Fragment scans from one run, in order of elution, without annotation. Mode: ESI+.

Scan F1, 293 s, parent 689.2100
strong (>30%): 629.2285 527.2074 509.1882 365.1348
medium (5-30%): 671.1661 670.2770 669.2542 630.2155 510.1988 347.1906

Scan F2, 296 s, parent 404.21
strong (>30%): 387.2076
medium (5-30%): 388.1769 386.4514 385.3580 384.2225 360.3481 303.3724 219.1317 218.1536 185.1847

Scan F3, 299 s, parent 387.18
strong (>30%): 368.2533 339.2875 281.0538 202.1733 185.1600
medium (5-30%): 370.1744 369.2184 367.2251 263.0328 127.0818

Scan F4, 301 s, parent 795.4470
strong (>30%): 778.4780 777.4449
medium (5-30%): 776.5419 775.4479 759.4332 695.4199 611.3401 595.3397 409.1893 385.2827

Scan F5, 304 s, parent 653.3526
strong (>30%): 622.3707 621.3613
medium (5-30%): 637.3180 636.3507 623.3702 554.2826 540.3580 538.3301 537.3115 523.3121

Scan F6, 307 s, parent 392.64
strong (>30%): 374.1928
medium (5-30%): 375.2117 329.1611 279.0586 260.8628 162.0697 149.0315 137.1191 113.0722
weak (<5%): 144.0449

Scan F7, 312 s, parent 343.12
strong (>30%): 327.2788 326.1544 325.0971 324.1664 323.0978 222.9850 163.0850 162.0311 102.0293
medium (5-30%): 312.7629

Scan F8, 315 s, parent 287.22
strong (>30%): 271.1280 175.0959
medium (5-30%): 278.2887 272.1604 270.1360 269.1344 268.1527 267.1466 199.1144 189.1536

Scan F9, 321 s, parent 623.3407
strong (>30%): 606.3630 523.3358 423.2680
medium (5-30%): 607.3479 524.3530 506.3314 424.2899 406.2899 323.2217 223.2461

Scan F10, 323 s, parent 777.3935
strong (>30%): 602.3703 601.3701 577.3176 401.2959
medium (5-30%): 759.3479 603.4484 578.3331 402.2735 377.1884 201.1831

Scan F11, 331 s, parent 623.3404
strong (>30%): 606.3561 523.3160 423.2524
medium (5-30%): 607.3555 524.3395 506.3586 424.2787 406.2998 405.2896 323.2032

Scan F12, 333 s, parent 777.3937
strong (>30%): 601.3859 577.3125 401.2724
medium (5-30%): 759.3547 603.4028 602.3773 578.3064 402.2724 377.1916 201.1427

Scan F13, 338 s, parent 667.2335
strong (>30%): 652.9897 648.2512 618.9926 486.8756 325.1268
medium (5-30%): 649.2861 647.1582 627.9534 486.1633 429.0901

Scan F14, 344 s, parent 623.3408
strong (>30%): 606.3416 523.3304 423.2556
medium (5-30%): 607.3770 525.3683 524.3317 506.3380 424.2799 406.3104 323.2361

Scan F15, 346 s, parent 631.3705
strong (>30%): 599.2048
medium (5-30%): 614.2335 613.2067 612.3062 611.3049 516.2258 515.2599 500.3083 391.2817
weak (<5%): 409.2869

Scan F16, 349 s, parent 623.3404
strong (>30%): 606.3745 524.3521 523.3400 423.2731
medium (5-30%): 607.3528 525.4470 506.3464 424.3055 406.2862 323.2383

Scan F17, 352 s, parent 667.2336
strong (>30%): 652.9331 648.2787 618.9910 486.8142 325.1186
medium (5-30%): 649.2927 647.2903 635.3970 627.9620 485.9974

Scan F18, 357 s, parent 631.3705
strong (>30%): 599.2135
medium (5-30%): 614.3650 613.3247 612.3088 611.1731 516.2003 515.2620 500.2515 391.1645

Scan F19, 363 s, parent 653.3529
strong (>30%): 622.3804 621.3798
medium (5-30%): 637.2635 636.2983 619.3017 554.2411 540.3522 537.3383 523.3041 521.2720

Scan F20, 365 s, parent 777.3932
strong (>30%): 602.3849 601.3984 577.2865 401.2938
medium (5-30%): 759.2871 603.3955 578.2936 402.2629 377.2689 201.1242

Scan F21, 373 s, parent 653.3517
strong (>30%): 622.3559 621.3806
medium (5-30%): 637.2867 636.3574 619.2985 554.2842 540.3391 537.2878 523.3123 521.3058

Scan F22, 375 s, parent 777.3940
strong (>30%): 602.3683 601.4126 577.3029 401.3032
medium (5-30%): 759.3782 603.4344 578.3073 402.2564 377.1772 201.1343

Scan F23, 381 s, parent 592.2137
strong (>30%): 456.1670
medium (5-30%): 575.3093 574.3820 573.6083 572.5388 457.2603 430.2030 355.2137 162.0659 137.0380

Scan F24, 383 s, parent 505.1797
strong (>30%): 488.1793 486.4092 485.3383 408.3984
medium (5-30%): 487.3435 403.3229 386.2599 385.2660 325.0923 319.3005

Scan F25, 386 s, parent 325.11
strong (>30%): 288.8973 271.0098 144.9744
medium (5-30%): 308.1730 307.1515 306.1876 305.3109 132.0746 126.9862 85.1065

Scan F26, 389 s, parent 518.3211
strong (>30%): 484.3329 401.2897 400.2238 319.2574 318.2180 200.1148
medium (5-30%): 485.3623 333.2172 298.7566 201.1569

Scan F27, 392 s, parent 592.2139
strong (>30%): 456.1415
medium (5-30%): 574.2388 573.3207 572.2305 457.2240 430.2891 162.0653 137.0190
weak (<5%): 575.2862

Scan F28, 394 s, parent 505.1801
strong (>30%): 488.2328 487.3704 486.2991 485.2830 408.4069
medium (5-30%): 403.2983 386.2513 385.2329 320.2218 319.2517

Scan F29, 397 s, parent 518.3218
strong (>30%): 484.3162 400.1957 319.2466 318.2315 200.0975
medium (5-30%): 485.3476 401.2628 333.1042 298.7551 201.0945

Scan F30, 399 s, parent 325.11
strong (>30%): 306.1938 288.8969 270.9457 144.9824
medium (5-30%): 308.2263 307.2201 305.0567 132.1609 127.0550 85.0131

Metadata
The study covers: Streptomyces cattleya RLe1, Streptomyces mobaraensis RLe3, Streptomyces albospinus RLe7, Kitsatospora nipponensis RLe10
Mass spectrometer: Thermo Finnigan LTQ-FT-ICR
Treatment: co-culture with Coniochaeta sp. FLe4
Medium: ISP-2 agar
Dataset: Lychnophora Endophytes Coculture 01
